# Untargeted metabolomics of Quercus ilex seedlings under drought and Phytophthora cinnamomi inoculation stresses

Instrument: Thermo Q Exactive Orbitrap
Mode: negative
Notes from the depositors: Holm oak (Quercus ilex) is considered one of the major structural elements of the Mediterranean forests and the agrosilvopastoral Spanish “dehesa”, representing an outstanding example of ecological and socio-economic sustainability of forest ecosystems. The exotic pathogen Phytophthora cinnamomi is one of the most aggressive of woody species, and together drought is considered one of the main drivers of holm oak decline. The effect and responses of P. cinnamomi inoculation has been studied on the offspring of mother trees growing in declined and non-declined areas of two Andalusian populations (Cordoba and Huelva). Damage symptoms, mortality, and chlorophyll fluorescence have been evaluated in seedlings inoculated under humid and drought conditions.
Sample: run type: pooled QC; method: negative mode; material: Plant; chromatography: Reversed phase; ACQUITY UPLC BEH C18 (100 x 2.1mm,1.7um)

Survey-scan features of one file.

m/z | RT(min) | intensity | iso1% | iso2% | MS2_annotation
96.9694 | 0.06 | 6.8e7 | - | - |
241.8917 | 0.06 | 6.3e6 | 2 | 2 |
207.9308 | 0.06 | 5.9e6 | - | - |
235.9257 | 0.10 | 8.0e6 | - | - |
112.9853 | 0.12 | 3.1e8 | - | - |
216.9280 | 0.12 | 5.6e6 | - | - |
78.9589 | 0.12 | 5.6e6 | - | - |
96.9694 | 0.17 | 7.2e7 | - | - |
112.9854 | 0.22 | 3.2e8 | - | - |
91.0035 | 0.22 | 9.0e6 | - | - |
164.9567 | 0.28 | 8.8e6 | - | - |
113.9886 | 0.28 | 7.0e6 | - | - |
78.9589 | 0.29 | 5.2e6 | - | - |
96.9694 | 0.33 | 6.6e7 | - | - |
91.0035 | 0.36 | 8.6e6 | - | - |
210.9497 | 0.39 | 8.7e6 | 11 | - |
278.9243 | 0.39 | 6.0e6 | - | - |
272.9588 | 0.40 | 2.6e8 | - | - |
274.9562 | 0.40 | 7.0e7 | - | - |
288.9361 | 0.40 | 2.5e7 | 14 | - |
130.9834 | 0.40 | 1.8e7 | 12 | 13 |
114.9883 | 0.40 | 6.2e6 | - | - |
158.9783 | 0.41 | 1.9e8 | 11 | 15 |
174.9558 | 0.41 | 2.3e7 | 3 | 5 |
303.9114 | 0.41 | 1.1e7 | - | - |
178.9776 | 0.43 | 8.8e7 | - | - |
226.9658 | 0.43 | 5.6e7 | - | - |
294.9529 | 0.43 | 1.9e7 | - | - |
152.9783 | 0.43 | 7.7e6 | - | - |
228.9633 | 0.43 | 7.2e6 | - | - |
180.9730 | 0.44 | 2.1e7 | - | - |
225.0613 | 0.45 | 2.5e8 | 8 | 2 |
293.0487 | 0.45 | 2.2e7 | - | - |
96.9693 | 0.45 | 1.8e7 | - | - |
215.0325 | 0.46 | 2.0e9 | 7 | 33 |
199.0376 | 0.46 | 3.2e8 | 7 | 35 |
195.0507 | 0.46 | 2.8e8 | - | - | C6H12O7 [M-H]-
146.0456 | 0.46 | 8.5e7 | - | - |
245.0428 | 0.46 | 6.9e7 | - | - |
96.9599 | 0.46 | 5.6e7 | - | - |
165.0401 | 0.48 | 1.5e9 | - | - | C5H9O6-
209.0664 | 0.48 | 4.6e8 | 8 | 1 | C7H13O7-
277.0325 | 0.48 | 1.6e8 | - | - | C6H14O10P-
223.0455 | 0.48 | 1.5e8 | - | - | C7H11O8-
237.0612 | 0.48 | 1.5e8 | - | - | C8H13O8-
207.0507 | 0.48 | 1.1e8 | - | - | C7H11O7-
377.0849 | 0.48 | 7.8e7 | - | - |
209.0300 | 0.48 | 6.9e7 | 7 | - |
161.0453 | 0.48 | 6.6e7 | 7 | - |
361.0900 | 0.48 | 5.6e7 | - | - |
135.0297 | 0.48 | 5.2e7 | - | - |
89.0242 | 0.48 | 5.0e7 | 4 | - |
193.0350 | 0.48 | 4.9e7 | - | - |
168.9809 | 0.48 | 4.4e7 | 3 | 4 |
113.0242 | 0.48 | 3.1e7 | 6 | - |
242.0513 | 0.48 | 3.1e7 | - | - |
383.0992 | 0.48 | 2.5e7 | - | - |
423.0913 | 0.48 | 2.3e7 | 14 | - |
129.0191 | 0.48 | 2.1e7 | - | - |
101.0242 | 0.48 | 2.1e7 | 5 | - |
119.0347 | 0.48 | 1.9e7 | - | - |
327.0927 | 0.48 | 1.9e7 | - | - |
239.0768 | 0.48 | 1.9e7 | - | - |
163.0610 | 0.48 | 1.7e7 | 7 | - |
143.0347 | 0.48 | 1.6e7 | - | - |
182.9964 | 0.48 | 1.2e7 | - | - |
387.1136 | 0.48 | 1.2e7 | - | - |
71.0136 | 0.48 | 1.2e7 | - | - |
131.0347 | 0.48 | 1.1e7 | - | - |
124.9911 | 0.48 | 1.1e7 | - | - |
213.0167 | 0.48 | 9.2e6 | - | - |
218.0666 | 0.48 | 7.5e6 | - | - |
317.0542 | 0.48 | 6.5e6 | - | - |
179.0558 | 0.49 | 2.2e8 | 6 | 2 |
371.1188 | 0.49 | 1.7e8 | 14 | - | C13H23O12-
267.0717 | 0.49 | 1.3e8 | 9 | - | C9H15O9-
379.1045 | 0.49 | 7.4e7 | - | - |
365.0887 | 0.49 | 5.9e7 | - | - |
533.1712 | 0.49 | 4.3e7 | - | - |
357.1032 | 0.49 | 3.4e7 | 15 | - |
262.0563 | 0.49 | 2.5e7 | - | - |
221.0298 | 0.49 | 2.4e7 | 5 | - |
378.1082 | 0.49 | 2.1e7 | - | - |
177.0402 | 0.49 | 1.4e7 | 7 | 6 |
364.0924 | 0.49 | 1.4e7 | - | - |
152.9860 | 0.49 | 9.7e6 | - | - |
423.0803 | 0.49 | 8.9e6 | - | - |
149.0088 | 0.49 | 5.1e6 | - | - |
191.0558 | 0.50 | 3.3e9 | 8 | - |
205.0349 | 0.50 | 6.6e7 | 9 | - | C7H9O7-
115.0033 | 0.50 | 1.1e7 | 13 | - | C4H3O4-
397.0979 | 0.50 | 1.1e7 | - | - |
409.1150 | 0.50 | 9.7e6 | 27 | - |
147.0296 | 0.50 | 8.3e6 | - | - |
337.0769 | 0.50 | 6.6e6 | - | - |
386.1263 | 0.50 | 6.2e6 | - | - |
110.9755 | 0.50 | 5.7e6 | - | - |
295.0664 | 0.50 | 4.9e6 | - | - |
545.1707 | 0.50 | 4.7e6 | - | - |
481.0615 | 0.51 | 2.9e7 | 24 | - |
